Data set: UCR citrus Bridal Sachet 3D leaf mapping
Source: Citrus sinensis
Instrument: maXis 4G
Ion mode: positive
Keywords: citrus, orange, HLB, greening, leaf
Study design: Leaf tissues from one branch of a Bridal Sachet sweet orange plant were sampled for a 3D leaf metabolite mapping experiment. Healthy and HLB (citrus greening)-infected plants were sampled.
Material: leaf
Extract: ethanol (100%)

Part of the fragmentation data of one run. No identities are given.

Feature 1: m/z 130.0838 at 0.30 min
82.068	1
84.039	2
84.076	25
85.057	1
85.067	1
85.084	1
111.040	1
130.083	100

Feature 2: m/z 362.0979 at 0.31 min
85.023	27
97.022	36
127.039	31
142.999	33
145.047	100
150.091	64
161.029	17
163.061	74
168.101	23
180.086	14
185.039	56
191.041	15
200.048	22
201.953	21
203.051	75
209.047	14
214.053	17
219.019	57
221.012	13
231.086	17
272.069	34
272.994	14
278.029	14
279.039	15
281.070	68
291.060	16
307.036	15
362.093	14

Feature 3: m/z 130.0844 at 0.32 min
83.004	2
84.039	6
84.076	12
85.054	3
85.079	6
88.032	2
101.015	2
130.085	100

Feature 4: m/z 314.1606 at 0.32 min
93.067	6
104.069	3
105.051	2
117.051	3
121.061	85
122.068	13
144.100	12
145.101	10
146.104	7
149.064	3
150.086	4
152.105	16
153.039	4
177.004	4
183.096	3
187.933	2
188.919	2
211.061	4
215.022	4
219.016	2
223.001	4
230.002	3
244.001	4
247.025	4
254.064	5
270.960	2
288.957	3
314.160	100

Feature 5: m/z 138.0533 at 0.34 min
91.024	7
92.036	11
111.005	7
121.063	7
138.053	100

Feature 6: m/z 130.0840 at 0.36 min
84.039	24
84.077	61
85.025	7
86.094	8
130.083	100

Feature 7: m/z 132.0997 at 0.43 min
86.092	100
87.095	15
88.948	12
90.942	12
132.098	25

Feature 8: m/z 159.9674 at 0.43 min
84.051	38
88.927	33
97.057	29
98.980	27
112.954	40
113.963	67
114.083	60
117.953	40
117.989	56
123.118	33
131.967	27
141.961	42
146.961	36
157.042	38
159.970	100

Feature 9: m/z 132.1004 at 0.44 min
86.000	7
86.092	100
90.944	6
108.913	4
113.963	12
121.027	7
132.100	64

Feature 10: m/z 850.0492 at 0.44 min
166.961	6
182.968	6
213.134	4
214.977	6
231.086	5
245.938	13
246.913	6
248.920	5
291.940	6
299.921	4
299.951	5
321.924	5
359.018	5
362.935	6
433.945	5
442.409	6
473.414	5
530.753	6
584.039	5
612.992	7
655.967	10
682.942	5
684.433	6
708.403	6
718.839	6
808.001	100
809.006	19
850.047	13

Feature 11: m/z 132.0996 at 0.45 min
84.957	7
86.091	100
90.943	7
113.059	8
121.026	9
132.097	30

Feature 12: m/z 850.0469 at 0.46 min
245.936	9
254.972	10
315.133	6
315.214	7
319.928	8
328.906	6
340.935	6
352.908	6
365.108	6
407.953	5
469.960	5
563.962	5
581.978	6
607.992	5
608.024	7
618.672	5
628.172	5
635.959	6
641.046	11
716.178	7
753.750	9
806.952	5
807.939	17
807.998	100
809.000	9
809.051	9
810.028	5
810.782	5
